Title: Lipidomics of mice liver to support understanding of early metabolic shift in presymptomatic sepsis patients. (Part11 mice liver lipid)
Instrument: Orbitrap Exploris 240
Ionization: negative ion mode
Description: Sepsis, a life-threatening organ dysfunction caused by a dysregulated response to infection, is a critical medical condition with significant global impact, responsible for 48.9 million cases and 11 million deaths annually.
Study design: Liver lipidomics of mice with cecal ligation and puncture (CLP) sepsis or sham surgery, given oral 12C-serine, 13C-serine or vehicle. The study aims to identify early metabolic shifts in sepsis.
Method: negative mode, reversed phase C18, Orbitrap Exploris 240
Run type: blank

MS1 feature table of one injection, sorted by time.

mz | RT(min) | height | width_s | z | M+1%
237.049 | 19.51 | 2.4e4 | 9 | - | -
609.557 | 19.52 | 3.0e4 | 7 | - | -
654.798 | 19.53 | 4.8e4 | 36 | - | -
519.838 | 19.53 | 4.3e4 | 13 | - | -
339.912 | 19.53 | 3.3e4 | 5 | - | -
504.884 | 19.53 | 3.0e4 | 9 | - | -
250.976 | 19.53 | 2.6e4 | 9 | - | -
647.859 | 19.54 | 4.1e4 | 7 | - | -
417.899 | 19.54 | 3.2e4 | 4 | - | -
996.819 | 19.54 | 2.9e4 | 6 | - | -
858.761 | 19.55 | 3.2e4 | 5 | - | -
643.789 | 19.55 | 3.0e4 | 5 | - | -
418.915 | 19.57 | 4.7e4 | 66 | - | -
924.752 | 19.57 | 4.5e4 | 11 | - | -
725.876 | 19.57 | 3.6e4 | 3 | - | -
344.998 | 19.57 | 2.8e4 | 17 | - | -
583.890 | 19.57 | 2.7e4 | 11 | - | -
589.841 | 19.58 | 3.1e4 | 7 | - | -
311.944 | 19.58 | 3.0e4 | 7 | - | -
239.067 | 19.58 | 2.6e4 | 4 | - | -
722.786 | 19.59 | 4.8e4 | 17 | - | -
877.837 | 19.59 | 4.5e4 | 12 | - | -
410.162 | 19.59 | 3.2e4 | 7 | - | -
834.771 | 19.59 | 2.7e4 | 5 | - | -
711.775 | 19.59 | 2.6e4 | 6 | - | -
221.889 | 19.59 | 2.4e4 | 5 | - | -
705.819 | 19.60 | 3.7e4 | 5 | - | -
859.780 | 19.60 | 3.2e4 | 10 | - | -
775.830 | 19.61 | 4.6e4 | 3 | - | -
1003.784 | 19.61 | 3.4e4 | 8 | - | -
216.937 | 19.61 | 2.9e4 | 18 | - | -
369.904 | 19.61 | 2.5e4 | 5 | - | -
765.804 | 19.62 | 4.4e4 | 9 | - | -
227.496 | 19.62 | 3.2e4 | 7 | - | -
364.938 | 19.62 | 3.0e4 | 17 | - | -
227.967 | 19.63 | 4.1e4 | 7 | - | -
207.976 | 19.63 | 3.3e4 | 10 | - | -
575.801 | 19.63 | 3.1e4 | 4 | - | -
802.816 | 19.63 | 2.9e4 | 9 | - | -
218.874 | 19.63 | 2.9e4 | 9 | - | -
303.939 | 19.64 | 3.9e4 | 26 | - | -
791.790 | 19.64 | 3.9e4 | 12 | - | -
631.824 | 19.64 | 2.5e4 | 10 | - | -
307.922 | 19.65 | 3.9e4 | 28 | - | -
408.887 | 19.65 | 3.7e4 | 32 | - | -
417.899 | 19.65 | 3.7e4 | 19 | - | -
701.809 | 19.65 | 3.7e4 | 7 | - | -
227.493 | 19.65 | 2.8e4 | 4 | - | -
475.857 | 19.65 | 2.7e4 | 5 | - | -
205.988 | 19.66 | 4.1e4 | 16 | - | -
597.134 | 19.66 | 3.9e4 | 16 | - | -
614.920 | 19.66 | 3.9e4 | 7 | - | -
217.865 | 19.66 | 3.1e4 | 49 | - | -
456.878 | 19.66 | 2.7e4 | 6 | - | -
313.968 | 19.66 | 2.4e4 | 9 | - | -
844.799 | 19.68 | 4.7e4 | 20 | - | -
792.786 | 19.68 | 4.1e4 | 18 | - | -
245.893 | 19.68 | 3.8e4 | 26 | - | -
429.859 | 19.68 | 3.2e4 | 18 | - | -
519.838 | 19.69 | 3.9e4 | 10 | - | -
861.787 | 19.69 | 3.4e4 | 8 | - | -
447.916 | 19.69 | 2.9e4 | 7 | - | -
679.851 | 19.69 | 2.6e4 | 7 | - | -
734.828 | 19.70 | 4.8e4 | 12 | - | -
339.911 | 19.70 | 3.2e4 | 7 | - | -
773.809 | 19.70 | 3.1e4 | 6 | - | -
710.824 | 19.70 | 2.7e4 | 9 | - | -
543.162 | 19.71 | 4.0e4 | 16 | - | -
699.808 | 19.71 | 3.2e4 | 3 | - | -
383.143 | 19.71 | 3.2e4 | 5 | - | -
354.849 | 19.72 | 4.0e4 | 23 | - | -
790.774 | 19.72 | 3.9e4 | 14 | - | -
945.825 | 19.72 | 3.2e4 | 4 | - | -
427.862 | 19.72 | 2.8e4 | 26 | - | -
764.770 | 19.73 | 3.6e4 | 25 | - | -
801.816 | 19.73 | 3.3e4 | 9 | - | -
515.131 | 19.74 | 4.5e4 | 95 | - | -
544.861 | 19.74 | 3.0e4 | 9 | - | -
203.941 | 19.74 | 3.0e4 | 5 | - | -
860.769 | 19.74 | 2.8e4 | 3 | - | -
468.915 | 19.74 | 2.6e4 | 4 | - | -
656.811 | 19.75 | 4.2e4 | 5 | - | -
643.789 | 19.75 | 3.6e4 | 9 | - | -
228.964 | 19.75 | 3.6e4 | 10 | - | -
454.926 | 19.75 | 3.5e4 | 7 | - | -
893.811 | 19.75 | 3.4e4 | 8 | - | -
452.943 | 19.75 | 3.1e4 | 9 | - | -
927.766 | 19.75 | 2.9e4 | 7 | - | -
724.799 | 19.76 | 4.4e4 | 30 | - | -
494.106 | 19.76 | 3.5e4 | 16 | - | -
492.109 | 19.76 | 3.5e4 | 18 | - | -
227.493 | 19.76 | 3.3e4 | 7 | - | -
370.886 | 19.77 | 4.8e4 | 9 | - | -
504.884 | 19.77 | 3.5e4 | 12 | - | -
735.843 | 19.77 | 2.8e4 | 4 | - | -
580.913 | 19.77 | 2.7e4 | 5 | - | -
659.826 | 19.77 | 2.7e4 | 6 | - | -
583.119 | 19.79 | 3.4e4 | 18 | - | -
622.877 | 19.80 | 4.7e4 | 17 | - | -
779.825 | 19.80 | 4.1e4 | 8 | - | -
657.826 | 19.80 | 3.2e4 | 6 | - | -
665.120 | 19.80 | 3.2e4 | 5 | - | -
422.836 | 19.80 | 2.8e4 | 13 | - | -
719.864 | 19.80 | 2.4e4 | 4 | - | -
723.803 | 19.81 | 4.6e4 | 52 | - | -
992.741 | 19.81 | 3.2e4 | 5 | - | -
354.909 | 19.81 | 3.0e4 | 14 | - | -
386.940 | 19.81 | 2.9e4 | 5 | - | -
410.935 | 19.81 | 2.8e4 | 8 | - | -
419.319 | 19.82 | 5.0e4 | 32 | - | -
815.794 | 19.82 | 4.2e4 | 11 | - | -
705.819 | 19.82 | 3.5e4 | 9 | - | -
394.175 | 19.82 | 2.7e4 | 8 | - | -
587.826 | 19.83 | 4.7e4 | 27 | - | -
760.835 | 19.83 | 3.6e4 | 6 | - | -
239.067 | 19.83 | 3.4e4 | 13 | - | -
356.846 | 19.83 | 2.5e4 | 8 | - | -
912.787 | 19.84 | 4.6e4 | 4 | - | -
832.757 | 19.84 | 3.7e4 | 7 | - | -
620.845 | 19.84 | 3.2e4 | 4 | - | -
207.976 | 19.84 | 2.9e4 | 4 | - | -
926.749 | 19.84 | 2.9e4 | 7 | - | -
349.912 | 19.84 | 2.7e4 | 11 | - | -
231.918 | 19.84 | 2.5e4 | 6 | - | -
546.931 | 19.85 | 3.4e4 | 6 | - | -
996.823 | 19.85 | 2.9e4 | 5 | - | -
206.942 | 19.85 | 2.8e4 | 9 | - | -
597.134 | 19.86 | 4.4e4 | 39 | - | -
580.913 | 19.86 | 4.2e4 | 7 | - | -
612.848 | 19.86 | 4.1e4 | 16 | - | -
924.754 | 19.86 | 3.7e4 | 11 | - | -
422.230 | 19.86 | 3.1e4 | 5 | - | -
478.390 | 19.87 | 5.0e4 | 7 | - | -
637.832 | 19.87 | 3.8e4 | 30 | - | -
327.921 | 19.87 | 3.7e4 | 35 | - | -
841.797 | 19.87 | 3.3e4 | 6 | - | -
687.788 | 19.87 | 2.5e4 | 5 | - | -
791.789 | 19.88 | 4.9e4 | 13 | - | -
647.859 | 19.88 | 4.3e4 | 20 | - | -
688.833 | 19.88 | 3.5e4 | 12 | - | -
780.746 | 19.88 | 3.3e4 | 5 | - | -
664.827 | 19.89 | 5.2e4 | 22 | - | -
655.815 | 19.89 | 5.0e4 | 23 | - | -
322.904 | 19.89 | 3.4e4 | 5 | - | -
986.794 | 19.90 | 4.9e4 | 18 | - | -
400.926 | 19.90 | 3.2e4 | 25 | - | -
221.903 | 19.90 | 2.8e4 | 5 | - | -
227.496 | 19.92 | 4.3e4 | 25 | - | -
793.864 | 19.92 | 3.8e4 | 17 | - | -
209.079 | 19.92 | 3.4e4 | 11 | - | -
538.904 | 19.92 | 3.2e4 | 9 | - | -
447.916 | 19.92 | 2.7e4 | 8 | - | -
790.774 | 19.93 | 4.1e4 | 11 | - | -
588.827 | 19.93 | 3.6e4 | 11 | - | -
384.862 | 19.93 | 3.3e4 | 3 | - | -
922.818 | 19.93 | 2.6e4 | 4 | - | -
318.952 | 19.94 | 3.5e4 | 9 | - | -
404.882 | 19.94 | 3.3e4 | 10 | - | -
202.073 | 19.94 | 3.2e4 | 10 | - | -
216.937 | 19.94 | 3.0e4 | 16 | - | -
340.899 | 19.95 | 3.7e4 | 12 | - | -
475.857 | 19.95 | 3.5e4 | 5 | - | -
237.049 | 19.95 | 3.5e4 | 7 | - | -
748.824 | 19.95 | 3.4e4 | 5 | - | -
207.976 | 19.95 | 3.1e4 | 13 | - | -
773.810 | 19.95 | 2.8e4 | 7 | - | -
980.770 | 19.96 | 4.1e4 | 7 | - | -
590.902 | 19.96 | 3.9e4 | 7 | - | -
364.938 | 19.96 | 3.3e4 | 18 | - | -
522.914 | 19.96 | 3.2e4 | 13 | - | -
877.837 | 19.97 | 5.3e4 | 23 | - | -
340.203 | 19.97 | 3.9e4 | 4 | - | -
792.786 | 19.97 | 3.1e4 | 7 | - | -
665.121 | 19.97 | 2.5e4 | 5 | - | -
384.919 | 19.98 | 3.2e4 | 7 | - | -
765.803 | 19.98 | 2.6e4 | 7 | - | -
300.920 | 19.98 | 2.6e4 | 7 | - | -
239.067 | 19.98 | 2.5e4 | 4 | - | -
486.903 | 19.99 | 5.0e4 | 22 | - | -
705.820 | 19.99 | 4.1e4 | 12 | - | -
656.812 | 19.99 | 3.9e4 | 14 | - | -
369.127 | 19.99 | 3.8e4 | 6 | - | -
893.813 | 19.99 | 3.1e4 | 4 | - | -
392.856 | 19.99 | 2.8e4 | 5 | - | -
512.166 | 20.00 | 4.3e4 | 34 | - | -
205.988 | 20.00 | 3.4e4 | 26 | - | -
309.174 | 20.00 | 3.3e4 | 5 | - | -
710.824 | 20.00 | 3.3e4 | 9 | - | -
692.848 | 20.02 | 4.9e4 | 38 | - | -
451.851 | 20.02 | 3.8e4 | 16 | - | -
801.817 | 20.02 | 2.8e4 | 7 | - | -
497.846 | 20.02 | 2.6e4 | 8 | - | -
489.214 | 20.03 | 4.0e4 | 33 | - | -
795.802 | 20.03 | 3.4e4 | 4 | - | -
643.788 | 20.03 | 2.9e4 | 6 | - | -
778.748 | 20.03 | 2.8e4 | 7 | - | -
344.998 | 20.03 | 2.5e4 | 13 | - | -
945.823 | 20.04 | 4.4e4 | 18 | - | -
912.785 | 20.04 | 3.4e4 | 11 | - | -
719.862 | 20.04 | 3.3e4 | 5 | - | -
407.899 | 20.04 | 3.2e4 | 12 | - | -
386.861 | 20.04 | 3.2e4 | 10 | - | -
506.861 | 20.04 | 2.7e4 | 5 | - | -
404.882 | 20.04 | 2.7e4 | 10 | - | -
824.809 | 20.04 | 2.6e4 | 4 | - | -
217.866 | 20.05 | 4.4e4 | 5 | - | -
1044.752 | 20.05 | 4.4e4 | 6 | - | -
391.004 | 20.05 | 3.8e4 | 32 | - | -
452.943 | 20.05 | 3.3e4 | 20 | - | -
715.847 | 20.05 | 3.2e4 | 9 | - | -
883.780 | 20.05 | 3.2e4 | 12 | - | -
447.917 | 20.05 | 3.1e4 | 8 | - | -
228.963 | 20.05 | 3.0e4 | 9 | - | -
303.939 | 20.06 | 4.9e4 | 28 | - | -
313.968 | 20.06 | 4.2e4 | 25 | - | -
898.746 | 20.06 | 3.7e4 | 7 | - | -
847.812 | 20.06 | 3.5e4 | 6 | - | -
935.795 | 20.06 | 3.5e4 | 5 | - | -
454.927 | 20.06 | 3.4e4 | 20 | - | -
232.932 | 20.06 | 3.2e4 | 16 | - | -
492.108 | 20.06 | 3.1e4 | 8 | - | -
359.875 | 20.06 | 3.0e4 | 5 | - | -
227.895 | 20.06 | 3.0e4 | 7 | - | -
242.898 | 20.06 | 2.7e4 | 3 | - | -
370.886 | 20.06 | 2.6e4 | 5 | - | -
910.776 | 20.07 | 3.9e4 | 18 | - | -
574.848 | 20.07 | 3.7e4 | 21 | - | -
384.862 | 20.07 | 3.6e4 | 12 | - | -
724.801 | 20.07 | 3.4e4 | 4 | - | -
769.795 | 20.07 | 2.9e4 | 6 | - | -
543.162 | 20.07 | 2.5e4 | 8 | - | -
201.941 | 20.08 | 5.1e4 | 21 | - | -
679.851 | 20.08 | 3.9e4 | 8 | - | -
495.850 | 20.08 | 3.6e4 | 62 | - | -
590.902 | 20.08 | 2.9e4 | 4 | - | -
478.944 | 20.09 | 4.0e4 | 64 | - | -
631.823 | 20.09 | 3.4e4 | 8 | - | -
231.918 | 20.09 | 3.1e4 | 16 | - | -
516.827 | 20.10 | 4.6e4 | 57 | - | -
468.915 | 20.10 | 2.5e4 | 8 | - | -
893.811 | 20.11 | 4.2e4 | 11 | - | -
250.965 | 20.11 | 3.7e4 | 33 | - | -
519.838 | 20.11 | 3.6e4 | 18 | - | -
340.899 | 20.11 | 3.6e4 | 8 | - | -
803.830 | 20.11 | 3.2e4 | 16 | - | -
922.817 | 20.12 | 4.6e4 | 9 | - | -
282.941 | 20.12 | 4.4e4 | 32 | - | -
363.942 | 20.12 | 4.2e4 | 34 | - | -
589.841 | 20.12 | 2.6e4 | 7 | - | -
475.175 | 20.13 | 4.6e4 | 21 | - | -
583.118 | 20.13 | 3.4e4 | 5 | - | -
247.890 | 20.13 | 2.9e4 | 20 | - | -
511.885 | 20.15 | 4.4e4 | 25 | - | -
1003.781 | 20.15 | 3.6e4 | 4 | - | -
701.809 | 20.15 | 3.4e4 | 7 | - | -
792.787 | 20.15 | 3.3e4 | 6 | - | -
245.893 | 20.15 | 2.8e4 | 3 | - | -
378.275 | 20.16 | 5.2e4 | 31 | - | -
843.819 | 20.16 | 3.9e4 | 9 | - | -
326.903 | 20.16 | 3.6e4 | 4 | - | -
945.824 | 20.16 | 3.2e4 | 3 | - | -
345.171 | 20.16 | 2.8e4 | 18 | - | -
667.857 | 20.17 | 4.5e4 | 10 | - | -
586.811 | 20.17 | 4.4e4 | 90 | - | -
460.864 | 20.18 | 4.9e4 | 42 | - | -
830.761 | 20.18 | 4.6e4 | 18 | - | -
690.865 | 20.18 | 3.9e4 | 5 | - | -
339.912 | 20.18 | 3.4e4 | 39 | - | -
522.915 | 20.18 | 3.0e4 | 7 | - | -
815.793 | 20.19 | 4.7e4 | 18 | - | -
518.823 | 20.19 | 3.3e4 | 13 | - | -
443.897 | 20.20 | 3.9e4 | 22 | - | -
590.902 | 20.20 | 3.7e4 | 7 | - | -
651.877 | 20.20 | 3.6e4 | 22 | - | -
369.903 | 20.20 | 2.7e4 | 9 | - | -
565.282 | 20.20 | 2.5e4 | 4 | - | -
381.868 | 20.21 | 4.7e4 | 43 | - | -
1002.770 | 20.21 | 4.7e4 | 28 | - | -
349.912 | 20.21 | 3.7e4 | 19 | - | -
614.830 | 20.21 | 3.4e4 | 5 | - | -
206.942 | 20.22 | 3.6e4 | 14 | - | -
359.875 | 20.22 | 3.5e4 | 4 | - | -
783.836 | 20.22 | 3.4e4 | 4 | - | -
410.161 | 20.22 | 3.4e4 | 9 | - | -
920.804 | 20.22 | 3.1e4 | 8 | - | -
778.813 | 20.23 | 4.3e4 | 12 | - | -
386.940 | 20.23 | 4.0e4 | 20 | - | -
370.886 | 20.23 | 4.0e4 | 14 | - | -
724.798 | 20.24 | 4.4e4 | 6 | - | -
765.803 | 20.24 | 3.6e4 | 12 | - | -
383.189 | 20.24 | 3.6e4 | 11 | - | -
486.903 | 20.24 | 3.5e4 | 16 | - | -
369.126 | 20.24 | 2.7e4 | 5 | - | -
679.850 | 20.24 | 2.7e4 | 5 | - | -
448.839 | 20.24 | 2.5e4 | 4 | - | -
384.919 | 20.25 | 3.7e4 | 8 | - | -
583.118 | 20.25 | 3.2e4 | 4 | - | -
207.976 | 20.25 | 2.6e4 | 10 | - | -
791.791 | 20.27 | 5.1e4 | 23 | - | -
228.963 | 20.27 | 3.3e4 | 10 | - | -
1012.798 | 20.27 | 3.3e4 | 4 | - | -
580.913 | 20.27 | 3.2e4 | 11 | - | -
254.917 | 20.28 | 5.0e4 | 19 | - | -
452.884 | 20.28 | 4.5e4 | 16 | - | -
945.824 | 20.28 | 4.4e4 | 7 | - | -
364.938 | 20.28 | 4.4e4 | 21 | - | -
303.939 | 20.28 | 3.3e4 | 13 | - | -
818.797 | 20.28 | 2.8e4 | 8 | - | -
655.814 | 20.29 | 4.9e4 | 12 | - | -
719.865 | 20.29 | 3.8e4 | 6 | - | -
354.909 | 20.29 | 3.8e4 | 30 | - | -
680.837 | 20.30 | 3.8e4 | 5 | - | -
216.937 | 20.30 | 3.4e4 | 5 | - | -
386.861 | 20.30 | 3.4e4 | 6 | - | -
504.884 | 20.30 | 3.0e4 | 5 | - | -
232.932 | 20.30 | 2.8e4 | 5 | - | -
764.770 | 20.31 | 4.0e4 | 16 | - | -
391.004 | 20.31 | 3.6e4 | 11 | - | -
801.818 | 20.32 | 4.8e4 | 5 | - | -
535.289 | 20.32 | 4.8e4 | 30 | - | -
355.158 | 20.32 | 4.8e4 | 27 | - | -
656.849 | 20.32 | 3.7e4 | 5 | - | -
443.897 | 20.32 | 3.5e4 | 5 | - | -
612.849 | 20.32 | 3.4e4 | 9 | - | -
470.915 | 20.32 | 3.2e4 | 11 | - | -
431.928 | 20.32 | 3.1e4 | 5 | - | -
239.067 | 20.32 | 2.8e4 | 14 | - | -
775.833 | 20.33 | 4.8e4 | 11 | - | -
664.827 | 20.33 | 4.5e4 | 9 | - | -
356.846 | 20.33 | 3.4e4 | 5 | - | -
328.904 | 20.33 | 3.1e4 | 6 | - | -
449.312 | 20.34 | 4.4e4 | 9 | - | -
735.843 | 20.34 | 4.3e4 | 32 | - | -
580.914 | 20.34 | 4.1e4 | 8 | - | -
912.788 | 20.34 | 3.7e4 | 5 | - | -
699.811 | 20.34 | 3.4e4 | 6 | - | -
750.806 | 20.34 | 3.3e4 | 13 | - | -
710.760 | 20.34 | 2.8e4 | 6 | - | -
659.825 | 20.34 | 2.6e4 | 4 | - | -
902.761 | 20.35 | 3.4e4 | 7 | - | -
245.893 | 20.35 | 2.7e4 | 11 | - | -
614.919 | 20.37 | 3.8e4 | 7 | - | -
322.904 | 20.37 | 3.5e4 | 5 | - | -
209.080 | 20.37 | 3.2e4 | 20 | - | -
920.806 | 20.37 | 3.2e4 | 9 | - | -
417.900 | 20.37 | 2.9e4 | 4 | - | -
201.941 | 20.38 | 4.6e4 | 4 | - | -
583.891 | 20.38 | 4.5e4 | 14 | - | -
340.899 | 20.38 | 3.9e4 | 11 | - | -
838.852 | 20.38 | 3.5e4 | 5 | - | -
400.926 | 20.38 | 3.4e4 | 9 | - | -
233.930 | 20.38 | 2.4e4 | 7 | - | -
654.798 | 20.39 | 5.0e4 | 61 | - | -
868.794 | 20.39 | 4.9e4 | 13 | - | -
227.493 | 20.39 | 3.4e4 | 9 | - | -
205.988 | 20.40 | 4.9e4 | 22 | - | -
841.796 | 20.40 | 3.8e4 | 15 | - | -
631.824 | 20.40 | 3.1e4 | 5 | - | -
746.793 | 20.41 | 4.4e4 | 7 | - | -
522.915 | 20.41 | 2.8e4 | 5 | - | -
760.835 | 20.42 | 3.9e4 | 17 | - | -
1054.779 | 20.42 | 3.7e4 | 5 | - | -
227.894 | 20.42 | 3.2e4 | 5 | - | -
361.872 | 20.42 | 2.8e4 | 5 | - | -
951.770 | 20.43 | 4.5e4 | 13 | - | -
769.798 | 20.43 | 3.1e4 | 5 | - | -
818.795 | 20.43 | 3.0e4 | 6 | - | -
722.785 | 20.44 | 4.7e4 | 45 | - | -
1013.814 | 20.44 | 4.6e4 | 7 | - | -
637.833 | 20.44 | 4.0e4 | 20 | - | -
688.832 | 20.44 | 3.2e4 | 12 | - | -
359.187 | 20.44 | 2.9e4 | 5 | - | -
239.067 | 20.44 | 2.7e4 | 6 | - | -
257.919 | 20.45 | 5.1e4 | 68 | - | -
765.803 | 20.45 | 4.0e4 | 10 | - | -
574.849 | 20.45 | 3.7e4 | 11 | - | -
719.864 | 20.45 | 3.5e4 | 4 | - | -
851.827 | 20.45 | 3.3e4 | 7 | - | -
710.763 | 20.45 | 3.0e4 | 8 | - | -
558.870 | 20.45 | 2.8e4 | 11 | - | -
715.847 | 20.46 | 5.1e4 | 8 | - | -
647.860 | 20.46 | 5.0e4 | 24 | - | -
328.904 | 20.46 | 3.8e4 | 6 | - | -
489.214 | 20.46 | 3.6e4 | 7 | - | -
783.834 | 20.48 | 3.7e4 | 11 | - | -
344.998 | 20.48 | 3.6e4 | 6 | - | -
354.849 | 20.48 | 2.9e4 | 6 | - | -
296.951 | 20.48 | 2.6e4 | 9 | - | -
709.837 | 20.49 | 4.5e4 | 11 | - | -
519.838 | 20.49 | 4.4e4 | 9 | - | -
793.865 | 20.49 | 4.4e4 | 9 | - | -
1003.783 | 20.49 | 4.1e4 | 6 | - | -
926.749 | 20.49 | 3.8e4 | 10 | - | -
424.833 | 20.49 | 3.4e4 | 6 | - | -
407.899 | 20.49 | 2.8e4 | 15 | - | -
427.862 | 20.49 | 2.6e4 | 8 | - | -
910.775 | 20.50 | 4.6e4 | 11 | - | -
454.927 | 20.50 | 4.4e4 | 13 | - | -
898.747 | 20.50 | 3.9e4 | 6 | - | -
495.849 | 20.50 | 3.0e4 | 9 | - | -
